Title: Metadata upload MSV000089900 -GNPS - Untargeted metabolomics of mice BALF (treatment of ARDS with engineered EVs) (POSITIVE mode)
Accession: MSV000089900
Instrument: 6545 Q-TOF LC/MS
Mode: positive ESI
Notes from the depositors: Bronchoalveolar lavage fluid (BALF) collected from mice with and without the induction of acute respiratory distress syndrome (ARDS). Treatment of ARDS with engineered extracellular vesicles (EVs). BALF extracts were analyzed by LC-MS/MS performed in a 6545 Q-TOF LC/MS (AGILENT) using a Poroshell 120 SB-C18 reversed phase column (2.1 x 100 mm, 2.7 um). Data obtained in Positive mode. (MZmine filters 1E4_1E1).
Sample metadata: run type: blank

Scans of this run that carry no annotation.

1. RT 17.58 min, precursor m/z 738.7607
strong (>30%): 341.3524 342.3539 397.4138 398.4166
medium (5-30%): 187.2272
weak (<5%): 86.0972 186.2223 266.2142 329.3025 341.3165

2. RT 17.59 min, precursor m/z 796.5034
strong (>30%): 728.5173
medium (5-30%): 86.0969 133.0875 146.9804 342.3534 397.4156 398.4129 399.4180 454.4788 455.4802 545.4526 612.7110 669.4407
weak (<5%): 57.0669 455.3090 500.3007 523.4741 729.5220

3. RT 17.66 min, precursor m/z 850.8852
strong (>30%): 397.4137 398.4179 453.4767 454.4795
medium (5-30%): 455.4792
weak (<5%): 71.0838 163.2035 186.2198 214.2484 478.3268

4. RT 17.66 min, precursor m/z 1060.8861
strong (>30%): 663.4773 664.4818
medium (5-30%): 397.4119 398.4188
weak (<5%): 71.0841 419.3903 420.3966 519.3530 645.5465 665.4852

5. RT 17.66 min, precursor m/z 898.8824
strong (>30%): 419.3945 420.3997 501.4727 502.4768
medium (5-30%): 446.4106 453.4706
weak (<5%): 517.3537 728.5142 840.4977

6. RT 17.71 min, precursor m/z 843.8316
strong (>30%): 391.3644 475.4570
medium (5-30%): 397.4137 476.4615
weak (<5%): 124.1156 398.4168 419.3957 445.4106 446.4105 448.3442 730.5197 751.8619

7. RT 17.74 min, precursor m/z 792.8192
strong (>30%): 397.4144 792.8173
weak (<5%): 369.3798 374.0575 398.3116 419.3898 423.4415 424.4326 455.3490 774.5005

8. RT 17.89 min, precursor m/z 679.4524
strong (>30%): 369.3825 370.3846 679.4606
medium (5-30%): 95.0460 95.0849 158.1885 195.0953 214.2521 420.3943 450.3009 551.3265 564.4310 658.3572
weak (<5%): 130.1599 240.0980 371.7629 496.8563 570.3443

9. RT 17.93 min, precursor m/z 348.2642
strong (>30%): 57.0704 116.0589 130.0723
medium (5-30%): 88.9800 127.1131 174.9357 196.0623 199.1177 210.1161 217.9604 256.1388 258.9023 277.0772 283.9435 315.9980 317.1392 341.0145
weak (<5%): 256.1696

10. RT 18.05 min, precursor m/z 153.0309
strong (>30%): 120.9783 153.0321
medium (5-30%): 88.9513 121.0427 130.0764 135.0207
weak (<5%): 81.9540 88.9749 91.0304 107.0261 120.9317 121.0092 145.9594

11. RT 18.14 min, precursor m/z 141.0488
strong (>30%): 109.0225 141.0491
medium (5-30%): 76.9241 76.9969 79.0135 96.9617 108.9506
weak (<5%): 94.9467 97.0628 100.0104 108.9223 125.0526 131.0865

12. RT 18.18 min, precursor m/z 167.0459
strong (>30%): 134.9583 167.0442
medium (5-30%): 75.0052 88.9521 90.9693 105.0088 116.9842 118.9666 150.9622
weak (<5%): 84.9593 104.9477 123.0439 135.0197 137.0338 138.9619 148.9951

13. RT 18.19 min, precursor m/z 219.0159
strong (>30%): 84.9599 168.9911 187.0004
medium (5-30%): 57.9330 58.9609 100.9888 110.9668 116.9275 120.9700 129.0021 136.9305 138.9802 140.9837 154.9737 156.9712 171.0282 172.9682 190.9348

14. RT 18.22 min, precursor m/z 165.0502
strong (>30%): 56.9416 86.9524 88.9672 100.9306 117.0286
medium (5-30%): 66.9809 68.9819 75.9698 84.9575 88.9126 89.9671 101.0069 102.9454 103.0140 114.9589 132.9012 133.0267 163.0588

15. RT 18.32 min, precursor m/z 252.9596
strong (>30%): 58.9595 84.9586 144.9291 190.9402 216.9379 216.9621
medium (5-30%): 56.9655 162.9479 163.0729 165.1365 176.9564 188.9138 190.9176 202.9602 214.9430 216.8591 220.9296 234.9432

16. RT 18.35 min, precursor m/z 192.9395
strong (>30%): 84.9589 131.0082 161.0196
medium (5-30%): 52.9402 82.9510 100.9957 102.9960 103.0153 104.9922 114.9740 128.9646 136.1092 143.0123 148.0797 148.9486 160.9399 164.9282 167.9596

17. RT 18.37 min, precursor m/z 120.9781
strong (>30%): 56.9419 88.9523
medium (5-30%): 59.0066 60.9859 61.0094 62.9827 64.9775 70.9778 74.9711 75.0013 82.9612 84.9600 86.9508 88.9957 89.0159 90.9939 102.9959
weak (<5%): 72.9842

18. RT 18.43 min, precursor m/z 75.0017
strong (>30%): 75.0023
medium (5-30%): 66.9843 70.2596

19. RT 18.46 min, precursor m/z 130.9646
strong (>30%): 84.9587 130.9638
medium (5-30%): 86.9716 98.9379
weak (<5%): 100.9312

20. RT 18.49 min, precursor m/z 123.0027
strong (>30%): 123.0027
medium (5-30%): 90.9796 95.0086 106.9593 113.9690
weak (<5%): 92.9965 94.9540 106.9797

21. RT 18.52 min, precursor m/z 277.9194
strong (>30%): 245.8906 277.9182
medium (5-30%): 144.9925 246.8622 246.9350 252.8989 259.9057 259.9482
weak (<5%): 106.0258 140.9765 214.9128 244.9186 245.9554 261.9305 268.9401

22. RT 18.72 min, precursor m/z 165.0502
strong (>30%): 88.9678 100.9311 103.0141
medium (5-30%): 55.9331 56.9419 72.9573 86.9532 101.9363 102.9412 102.9699 117.0287 119.0103 121.9378 123.0417 132.9018 132.9558 133.0233 146.9602

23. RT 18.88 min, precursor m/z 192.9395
strong (>30%): 192.9401
medium (5-30%): 97.0979 128.9647 134.9491 146.9757 160.9820 161.0072 174.9022 174.9260
weak (<5%): 97.1179 129.1593 147.0005 160.8834 174.9703 175.0390 178.7925

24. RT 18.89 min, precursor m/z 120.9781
strong (>30%): 84.9595 88.9529 102.9694
medium (5-30%): 87.0224 93.0115 103.0054 120.9768
weak (<5%): 56.9411 75.0003 86.9503 87.9579 88.9289 89.0159 91.0317 97.9576 100.9439 103.0361 115.9683

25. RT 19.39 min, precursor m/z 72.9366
strong (>30%): 55.0520 58.9690 72.9361
medium (5-30%): 54.9464 56.9646 59.2111 59.5312
weak (<5%): 55.0744 56.9743 57.9447 59.2514 59.7365

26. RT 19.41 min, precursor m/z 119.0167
strong (>30%): 101.0080
medium (5-30%): 100.9303 119.0154
weak (<5%): 62.9807 68.9816 74.9519 84.9621 86.9613 86.9928 90.9885

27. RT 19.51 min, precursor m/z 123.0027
strong (>30%): 123.0024
medium (5-30%): 86.9553 95.0071 113.9581
weak (<5%): 75.0003 92.9949 104.9616

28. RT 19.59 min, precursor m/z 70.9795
strong (>30%): 70.9806
medium (5-30%): 56.9668

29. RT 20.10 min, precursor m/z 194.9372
strong (>30%): 84.9589 130.9650 150.9615
medium (5-30%): 55.9333 58.0620 104.9566 106.9736 112.9861 122.9711 130.9463 132.9537 138.9598 140.9528 145.9152 147.0196 148.9601 156.9570 176.9109

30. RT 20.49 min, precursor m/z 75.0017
strong (>30%): 75.0012
medium (5-30%): 60.9651

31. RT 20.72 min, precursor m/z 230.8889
strong (>30%): 84.9602 156.8886
medium (5-30%): 56.9634 81.0163 112.9015 124.9391 150.9664 152.9691 154.9184 164.9238 166.9575 180.9686 182.9305 189.9052 198.9356 211.8966 212.9477 212.9732

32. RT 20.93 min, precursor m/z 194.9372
strong (>30%): 84.9603 148.9996 176.9695 194.9337
medium (5-30%): 130.9626 164.9289 181.9138
weak (<5%): 121.0055

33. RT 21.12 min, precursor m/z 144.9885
strong (>30%): 84.9590 144.9918
medium (5-30%): 56.9603 88.9524 99.0417 99.9359 101.9846 116.9459
weak (<5%): 55.9811 88.9327 98.9730 99.1077 100.9537 101.0055 112.9743 117.0542 126.9914 134.9386

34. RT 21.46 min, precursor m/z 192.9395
strong (>30%): 192.9396
medium (5-30%): 58.0627 84.9585 128.9613 146.9366 146.9750 148.9571 174.9674 175.0025
weak (<5%): 85.0035 121.0040 156.9551 160.9794 161.0059 163.1831 164.9558 174.9153 175.8400

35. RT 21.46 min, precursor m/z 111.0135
strong (>30%): 93.0125 111.0098
medium (5-30%): 82.9934 83.0805 84.9602 92.9402 101.9577
weak (<5%): 55.0011 69.9802 75.0005 87.9452

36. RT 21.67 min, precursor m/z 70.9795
strong (>30%): 70.9792
medium (5-30%): 53.0358 56.9632
weak (<5%): 53.0576

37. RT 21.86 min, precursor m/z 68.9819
strong (>30%): 59.9659 68.9803
medium (5-30%): 56.9627
weak (<5%): 60.0000

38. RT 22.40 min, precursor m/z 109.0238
strong (>30%): 80.9918 109.0228
medium (5-30%): 79.0117 88.9525 91.0466
weak (<5%): 80.9431 88.9710 90.9619 101.0089

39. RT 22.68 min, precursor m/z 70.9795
strong (>30%): 53.0388 70.9781
medium (5-30%): 53.2371 56.9662
weak (<5%): 53.0762

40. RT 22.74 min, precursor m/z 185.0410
strong (>30%): 166.9643 166.9936 185.0421
medium (5-30%): 136.9310 136.9825 139.0218 152.9787 156.9711 165.9450 166.9366 174.9446
weak (<5%): 143.9924 148.9998 152.9450 156.9961 167.0452

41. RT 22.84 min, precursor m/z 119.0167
strong (>30%): 101.0080
medium (5-30%): 74.9525 86.9630 100.9314 119.0189
weak (<5%): 57.0183 62.9822 68.9821 78.9087 84.9604 90.9877

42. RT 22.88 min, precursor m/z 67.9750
strong (>30%): 58.9691 67.9747
medium (5-30%): 56.9636 59.4705
weak (<5%): 58.9974 60.2911

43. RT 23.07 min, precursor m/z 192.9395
strong (>30%): 174.9625 192.9379
medium (5-30%): 84.9594 142.9376 146.9350 146.9758 156.9795 160.9512 161.0042 175.0121
weak (<5%): 142.9529 165.1641 175.2231

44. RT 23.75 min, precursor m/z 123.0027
strong (>30%): 95.0070 123.0033
medium (5-30%): 86.9924 90.9045 105.0002
weak (<5%): 62.9288 84.9562 86.9552 94.9522 95.0433 96.9961 104.9730

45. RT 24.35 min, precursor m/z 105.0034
strong (>30%): 86.9922
medium (5-30%): 68.9817 84.9584 86.9574 105.0027

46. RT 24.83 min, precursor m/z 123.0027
strong (>30%): 123.0034
medium (5-30%): 60.9840 84.9605 86.9927 94.9335 95.0079 102.9690 104.9572 104.9749 105.0109 105.0879
weak (<5%): 86.9646
